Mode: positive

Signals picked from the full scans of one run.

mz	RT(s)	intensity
642.591	980	4.0e1
614.564	980	3.7e1
565.550	980	3.6e1
615.557	980	3.5e1
496.491	980	3.0e1
338.342	980	2.9e1
649.648	980	2.9e1
639.660	980	2.8e1
399.302	980	2.5e1
558.498	980	2.2e1
701.657	980	1.5e1
470.472	980	1.1e1
315.179	980	9.1e0
722.584	980	8.8e0
546.497	980	3.3e1
494.473	980	2.6e1
587.518	980	2.5e1
612.643	980	2.3e1
561.506	980	2.1e1
696.671	980	1.7e1
685.636	980	1.2e1
508.941	980	1.0e1
692.693	981	4.2e1
678.680	981	3.8e1
567.565	981	3.8e1
591.566	981	3.6e1
537.520	981	3.5e1
471.336	981	2.4e1
720.725	981	2.3e1
182.191	981	2.1e1
186.150	981	1.7e1
674.652	981	4.5e1
520.485	981	3.0e1
484.489	981	1.7e1
715.198	981	1.0e1
414.271	981	9.5e0
593.581	982	4.9e1
548.514	982	4.4e1
273.166	982	3.4e1
637.637	982	2.7e1
